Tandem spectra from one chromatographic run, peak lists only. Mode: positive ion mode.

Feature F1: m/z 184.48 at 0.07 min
TOP (> 50 %): 85.79. HIGH (15–50 %): 124.78. MID (4–15 %): 59.75 86.76.

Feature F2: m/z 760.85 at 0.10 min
TOP (> 50 %): 729.62 737.20 700.06 741.41 740.57 744.38 742.24 730.18 745.17 721.30 714.08 739.54 701.02. HIGH (15–50 %): 522.38.

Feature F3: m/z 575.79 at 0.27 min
TOP (> 50 %): 265.14 237.11. HIGH (15–50 %): 501.41 321.25 554.39 560.28 545.80 544.78 514.87 557.21 247.15 515.81 553.14 559.27.

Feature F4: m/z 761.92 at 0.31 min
TOP (> 50 %): 743.48 746.08 731.28 737.83 745.35 742.55 715.00 730.50 700.99 720.52 701.63 739.34 740.77 602.80.

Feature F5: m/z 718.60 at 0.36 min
TOP (> 50 %): 577.45 576.47. HIGH (15–50 %): 575.45. MID (4–15 %): 702.98 687.35 702.08 699.59 696.90 697.63 656.90 688.13 658.35 698.90 701.27.

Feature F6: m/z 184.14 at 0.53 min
TOP (> 50 %): 85.85. HIGH (15–50 %): 124.77. MID (4–15 %): 59.79. LOW (≤ 4 %): 86.82.

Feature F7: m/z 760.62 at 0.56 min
TOP (> 50 %): 602.87 713.07 744.89. HIGH (15–50 %): 741.39 729.96 729.26 678.10 736.59 739.77 744.05 713.99 700.24 723.03 742.33.

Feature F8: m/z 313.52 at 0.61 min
TOP (> 50 %): 296.29. HIGH (15–50 %): 297.31. MID (4–15 %): 252.98 282.87 303.91 294.86 268.00 304.81. LOW (≤ 4 %): 283.79 253.85 291.60.

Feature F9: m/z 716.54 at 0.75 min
TOP (> 50 %): 575.45. MID (4–15 %): 695.75 656.33 697.00 684.78 685.55 699.22 694.79 654.91 698.13 693.00 691.96 700.13 686.20.

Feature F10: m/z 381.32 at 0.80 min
TOP (> 50 %): 351.18 371.83 321.01 363.06. HIGH (15–50 %): 366.97 365.96 359.98 372.68 370.99 350.54 364.12 336.05 358.87 364.99.

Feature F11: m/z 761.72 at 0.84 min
TOP (> 50 %): 701.36 743.48 730.85 740.93 745.46 602.91 700.55 714.98 737.86 742.66. HIGH (15–50 %): 738.65 721.26 731.52 742.10.

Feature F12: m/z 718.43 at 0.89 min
TOP (> 50 %): 577.47 576.46. HIGH (15–50 %): 575.44 686.96 658.01. MID (4–15 %): 697.12 699.10 658.92 688.47 656.69 546.97 700.28 698.13 687.75.

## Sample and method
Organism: Rothia mucilaginosa
MS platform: LTQ FT
Sample: material: microbial culture; method: flow-probe liquid microjunction sampling, LTQ FT, MS1
Dataset: 40 Microbial Strains Worldwide Real-Time Metabolomics Using Flow-Probe Raw Thermo Files
